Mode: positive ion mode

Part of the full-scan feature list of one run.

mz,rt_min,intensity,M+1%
610.610,17.66,4.6e1,-
265.967,17.66,6.9e1,-
265.964,17.67,6.4e1,-
608.611,17.68,6.0e1,-
620.602,17.69,6.7e1,-
662.643,17.69,5.2e1,-
622.616,17.70,6.3e1,-
582.584,17.71,5.5e1,-
618.588,17.71,5.5e1,-
634.626,17.72,5.6e1,-
606.591,17.73,5.9e1,-
608.592,17.74,6.3e1,-
604.570,17.75,5.9e1,-
632.596,17.76,5.9e1,66
648.635,17.77,5.3e1,-
564.544,17.77,4.9e1,-
577.535,17.77,4.8e1,-
592.577,17.77,6.5e1,-
594.584,17.78,6.5e1,-
146.980,17.79,2.6e2,-
103.957,17.79,1.5e2,-
144.981,17.80,4.3e2,-
490.815,17.81,1.0e3,28
453.785,17.81,7.3e2,-
494.812,17.81,4.9e2,-
488.819,17.81,2.7e2,-
486.822,17.81,2.0e2,-
149.954,17.82,3.5e2,-
151.954,17.82,2.0e2,-
153.954,17.82,1.9e2,-
115.967,17.82,1.4e2,-
102.508,17.82,8.6e1,-
758.563,17.82,6.1e1,75
103.507,17.82,4.8e1,-
182.967,17.83,2.7e2,-
284.909,17.83,8.5e1,-
271.888,17.83,7.5e1,-
243.886,17.83,1.7e2,-
270.890,17.83,1.1e2,-
286.898,17.83,7.9e1,-
358.816,17.83,6.1e1,-
239.892,17.85,7.1e1,-
145.934,17.86,5.0e1,-
241.884,17.87,5.0e2,20
282.912,17.88,1.2e2,-
341.812,17.88,6.3e1,-
213.890,17.88,8.5e1,-
254.914,17.88,8.4e1,-
313.819,17.88,5.3e1,-
174.957,17.88,4.5e1,-
131.931,17.89,1.0e2,-
172.959,17.89,9.2e1,-
112.961,17.91,5.3e1,-
158.960,17.92,5.3e2,-
110.018,17.93,2.1e2,-
149.954,17.94,6.2e1,-
128.953,17.94,1.9e2,10
111.980,17.94,1.1e2,-
303.883,17.94,1.0e2,-
159.968,17.95,9.1e1,-
169.980,17.95,5.8e1,-
139.967,17.96,8.5e1,-
182.984,17.97,2.0e2,-
147.971,17.97,7.8e1,-
114.969,17.97,7.6e1,-
171.995,17.97,6.9e1,-
512.829,17.97,5.1e1,-
130.967,17.98,2.7e2,-
154.990,17.99,1.6e2,-
147.969,17.99,6.7e1,-
154.992,18.00,1.6e2,-
113.962,18.02,5.8e2,-
258.888,18.02,1.9e2,-
363.789,18.05,8.4e1,-
141.957,18.05,6.6e2,-
408.792,18.06,9.3e1,-
287.892,18.07,1.4e2,-
142.962,18.08,8.9e1,-
111.972,18.09,7.4e1,-
259.891,18.10,6.0e1,-
263.868,18.11,4.7e1,-
246.863,18.12,1.9e2,-
114.968,18.13,7.0e1,-
363.795,18.14,6.4e1,-
159.971,18.15,7.3e1,-
143.961,18.16,4.5e1,-
114.967,18.19,5.0e1,-
258.889,18.21,1.2e2,-
246.865,18.42,6.4e1,-
142.962,18.46,5.5e1,-
186.961,18.64,4.6e1,-
142.966,18.66,4.4e1,-
118.944,18.74,5.2e1,-
158.963,18.76,9.3e1,-
145.934,18.85,4.7e1,-
118.943,18.89,5.3e1,-
128.955,18.90,4.7e1,-
145.930,18.95,4.7e1,-
145.933,19.29,5.1e1,-
